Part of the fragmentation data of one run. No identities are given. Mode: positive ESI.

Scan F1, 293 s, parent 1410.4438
353.1166 (100), 354.1197 (18), 705.2252 (12), 309.1271 (5), 160.0426 (5), 1057.3357 (3)

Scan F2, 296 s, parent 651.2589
353.1163 (100), 160.0426 (59), 174.0583 (55), 309.1270 (52), 128.0526 (16), 177.1020 (10), 100.0394 (3), 114.0368 (3)

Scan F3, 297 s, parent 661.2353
309.1264 (100), 174.0580 (38), 353.1161 (19), 310.1296 (15), 128.0526 (10), 160.0425 (9), 177.1021 (7), 263.1212 (7), 136.0756 (4), 146.0631 (2), 100.0392 (2), 217.0634 (1)

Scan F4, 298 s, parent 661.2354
309.1262 (100), 174.0578 (39), 353.1161 (18), 128.0523 (10), 160.0425 (9), 263.1210 (7), 177.1020 (7), 136.0752 (4), 100.0389 (2), 217.0642 (2)

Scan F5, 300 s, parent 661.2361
309.1263 (100), 174.0581 (45), 353.1160 (23), 160.0424 (13), 128.0526 (11), 177.1014 (8), 263.1209 (8), 136.0754 (4), 100.0390 (2), 178.1052 (1)

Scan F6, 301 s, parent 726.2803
353.1163 (100), 160.0424 (51), 174.0580 (47), 309.1264 (42), 116.0700 (18), 253.1310 (15), 375.0981 (15), 177.1026 (10), 91.0540 (2)

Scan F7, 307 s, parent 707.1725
353.1159 (100), 160.0422 (60), 309.1266 (51), 174.0581 (50), 354.1197 (18), 128.0525 (14), 177.1017 (9), 263.1211 (9), 217.0641 (8), 355.1151 (7), 136.0755 (6), 100.0393 (2), 114.0366 (2), 220.0415 (2), 189.0695 (2)

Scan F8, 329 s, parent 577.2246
160.0426 (100), 163.1079 (39), 176.0707 (22), 577.2259 (21), 338.1715 (16), 217.0643 (15), 114.0373 (12), 497.7054 (10), 335.1068 (8), 193.0973 (6), 144.0655 (5), 355.0639 (4), 97.0284 (2), 89.0592 (2), 133.0850 (2)

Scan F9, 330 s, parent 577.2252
160.0424 (100), 163.1072 (40), 577.2239 (21), 338.1713 (16), 217.0644 (15), 335.1056 (11), 114.0373 (10), 497.7059 (9), 193.0971 (8), 220.0423 (8), 89.0595 (3)

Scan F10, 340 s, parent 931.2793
355.0637 (100), 160.0425 (19), 577.2250 (14), 658.2738 (5), 162.0761 (4), 337.1390 (4), 176.0704 (2)

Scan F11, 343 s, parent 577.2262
160.0422 (100), 577.2241 (28), 162.0760 (22), 176.0702 (19), 217.0639 (14), 114.0372 (11), 335.1064 (10), 144.0653 (6), 355.0638 (4), 193.0972 (3), 116.0709 (2), 91.0552 (1)

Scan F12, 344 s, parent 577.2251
160.0423 (100), 577.2253 (31), 162.0758 (21), 176.0704 (19), 217.0640 (17), 114.0373 (13), 335.1060 (11), 144.0652 (8), 337.1387 (6), 193.0961 (4)

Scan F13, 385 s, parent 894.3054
367.1320 (100), 160.0424 (67), 335.1060 (21), 217.0639 (12), 353.1174 (11), 208.0963 (10), 309.1267 (7), 90.0549 (6), 220.0432 (5), 176.0707 (3)

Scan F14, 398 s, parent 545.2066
353.1162 (100), 174.0585 (49), 128.0527 (18), 177.1032 (10), 100.0394 (5)

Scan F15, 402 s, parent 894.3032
367.1318 (100), 160.0426 (91), 353.1163 (35), 335.1060 (26), 309.1273 (26), 217.0643 (16), 208.0966 (13), 528.1793 (12), 174.0582 (10), 90.0549 (7), 220.0425 (5), 114.0369 (3), 200.0369 (3)

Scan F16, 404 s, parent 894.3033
367.1322 (100), 160.0427 (97), 353.1161 (46), 309.1270 (30), 335.1059 (25), 217.0645 (17), 528.1797 (15), 174.0581 (13), 208.0965 (11), 90.0550 (7), 220.0435 (6), 176.0721 (4), 200.0379 (3), 136.0770 (1)

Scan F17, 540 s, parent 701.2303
367.1316 (100), 160.0426 (91), 217.0641 (58), 335.1059 (28), 220.0430 (27), 701.2295 (27), 542.1938 (17), 176.0703 (12), 90.0550 (12), 203.0821 (8), 200.0375 (7), 232.0635 (5)

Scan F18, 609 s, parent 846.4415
119.0853 (100), 415.2109 (61), 135.0802 (35), 432.2374 (28), 281.1384 (11), 120.0888 (9), 147.0651 (6), 129.0544 (4), 107.0852 (2)

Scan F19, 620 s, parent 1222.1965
441.1608 (100)

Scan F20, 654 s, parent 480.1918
184.0735 (100), 86.0963 (18), 124.9996 (17), 351.0392 (12), 407.1019 (7), 104.1069 (4), 147.1174 (3), 165.0316 (2)

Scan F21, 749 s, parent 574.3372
149.0232 (100), 279.1590 (41), 205.0860 (38), 150.0267 (8), 184.0737 (5), 572.3706 (2), 104.1070 (2)

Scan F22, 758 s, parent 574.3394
149.0231 (100), 279.1590 (37), 205.0864 (37), 104.1068 (4)

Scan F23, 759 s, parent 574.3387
149.0230 (100), 279.1588 (38), 205.0860 (37), 572.3673 (5)

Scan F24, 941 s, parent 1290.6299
637.3039 (100), 1290.6254 (32), 654.3297 (24), 1273.5989 (8), 659.2843 (3), 972.9760 (2)

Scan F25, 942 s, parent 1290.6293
637.3042 (100), 1290.6251 (33), 654.3306 (23), 1273.6003 (7), 659.2857 (3)

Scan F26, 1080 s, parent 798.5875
184.0732 (100), 149.0234 (98), 391.2837 (42), 167.0338 (28), 413.2667 (23), 113.1327 (12), 279.1593 (8), 71.0857 (3)

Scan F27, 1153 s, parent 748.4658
184.0737 (100), 119.0857 (47), 746.5692 (12), 731.4344 (12), 86.0963 (4)

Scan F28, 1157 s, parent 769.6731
184.0736 (100), 769.6716 (20), 179.0012 (20), 194.9966 (13), 86.0972 (6), 213.0049 (5)

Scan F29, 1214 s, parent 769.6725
179.0013 (100), 184.0733 (84), 194.9962 (53), 164.9853 (48), 180.9803 (23), 197.0114 (16), 249.0793 (11), 769.6727 (11), 210.9910 (10), 213.0062 (7), 86.0965 (5), 263.0951 (5), 229.0011 (5), 198.9906 (4), 435.2768 (3), 214.9857 (2)

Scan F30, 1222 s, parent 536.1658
281.0514 (100), 299.0622 (73), 147.0658 (53), 149.0450 (45), 73.0467 (39), 503.1078 (27), 519.1399 (19), 536.1662 (17), 326.9654 (15), 221.0848 (13), 344.9776 (11), 239.0949 (9), 167.0559 (9), 415.0359 (7), 341.0176 (6), 223.0637 (6), 359.0291 (5)

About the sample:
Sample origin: Mus musculus
Instrument: impact II
Preparation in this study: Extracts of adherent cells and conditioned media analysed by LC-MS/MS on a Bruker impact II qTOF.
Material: conditioned medium
Treatment: unexposed control
Time: 3 h post exposure
Strain: RAW264.7
Title: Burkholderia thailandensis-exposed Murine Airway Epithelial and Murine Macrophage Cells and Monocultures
